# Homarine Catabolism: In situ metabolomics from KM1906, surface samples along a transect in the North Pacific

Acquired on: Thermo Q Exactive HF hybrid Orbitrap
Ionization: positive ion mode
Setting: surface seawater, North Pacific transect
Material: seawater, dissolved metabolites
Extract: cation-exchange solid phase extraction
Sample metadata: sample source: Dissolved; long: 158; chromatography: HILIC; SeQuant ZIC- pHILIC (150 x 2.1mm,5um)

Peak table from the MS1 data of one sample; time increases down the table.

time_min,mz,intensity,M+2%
14.16,357.099,1.6e4,-
14.19,96.045,5.9e4,-
14.19,96.056,5.6e4,-
14.19,85.052,4.9e4,-
14.19,69.045,3.8e4,-
14.19,84.056,3.8e4,-
14.19,77.039,2.6e4,-
14.19,137.057,2.5e4,-
14.19,106.066,2.2e4,-
14.19,105.070,1.6e4,-
14.20,120.056,4.2e4,-
14.20,70.041,2.1e4,-
14.20,159.022,1.9e4,-
14.20,136.062,1.9e4,-
14.20,165.068,1.5e4,-
14.22,86.097,2.3e4,-
14.22,107.061,1.9e4,-
14.22,73.040,1.9e4,-
14.22,103.956,1.7e4,-
14.22,108.045,1.6e4,-
14.22,109.065,1.5e4,-
14.24,196.941,3.6e4,-
14.24,231.951,2.9e4,-
14.24,230.916,2.1e4,-
14.24,144.081,1.9e4,-
14.24,314.147,1.6e4,-
14.25,232.985,3.6e4,-
14.25,97.051,2.3e4,-
14.25,135.067,1.9e4,-
14.25,175.993,1.8e4,-
14.25,217.007,1.6e4,-
14.28,124.042,1.6e4,-
14.28,270.885,1.5e4,-
14.30,101.108,2.2e4,-
14.30,114.067,2.1e4,-
14.30,520.838,1.8e4,-
14.30,576.833,1.8e4,-
14.30,442.860,1.6e4,-
14.30,311.908,1.6e4,-
14.31,204.913,6.3e4,-
14.31,239.923,5.5e4,-
14.31,498.855,4.5e4,-
14.31,276.898,4.1e4,-
14.31,300.928,3.1e4,-
14.31,289.925,2.4e4,-
14.31,338.886,1.9e4,-
14.31,223.945,1.8e4,-
14.31,254.916,1.8e4,-
14.31,88.088,1.6e4,-
14.33,284.870,8.2e4,-
14.33,240.957,6.2e4,-
14.33,180.895,4.3e4,-
14.33,378.906,4.3e4,-
14.33,342.900,3.1e4,-
14.33,520.356,3.0e4,-
14.33,166.916,2.3e4,-
14.33,205.947,2.1e4,-
14.33,618.805,2.1e4,-
14.33,159.065,1.9e4,-
14.33,199.930,1.6e4,-
14.33,186.953,1.5e4,-
14.34,184.949,6.6e4,-
14.34,340.865,5.4e4,-
14.34,420.878,3.6e4,-
14.34,176.962,2.9e4,-
14.34,224.979,2.8e4,-
14.34,319.880,2.1e4,-
14.34,354.051,1.9e4,-
14.34,198.149,1.8e4,-
14.34,318.893,1.7e4,-
14.34,140.107,1.5e4,-
14.36,264.884,4.6e4,-
14.36,404.819,3.2e4,-
14.36,77.039,3.1e4,-
14.36,354.027,1.8e4,-
14.36,363.941,1.6e4,-
14.38,398.812,2.2e4,-
14.38,460.815,2.1e4,-
14.39,240.906,8.5e4,-
14.39,377.882,5.6e4,-
14.39,144.934,3.4e4,-
14.39,261.943,2.6e4,-
14.41,372.927,7.9e4,-
14.41,333.969,3.8e4,-
14.41,330.954,2.8e4,-
14.41,450.904,2.7e4,-
14.41,259.929,2.0e4,-
14.41,251.985,1.9e4,-
14.41,117.103,1.8e4,-
14.41,680.892,1.7e4,-
14.41,727.819,1.6e4,-
14.42,716.847,2.7e4,-
14.42,612.825,2.1e4,-
14.42,198.185,1.7e4,-
14.42,726.758,1.5e4,-
14.42,343.154,1.5e4,-
14.44,139.050,1.6e4,-
14.45,136.022,5.5e4,-
14.45,606.809,2.1e4,-
14.45,484.961,1.9e4,-
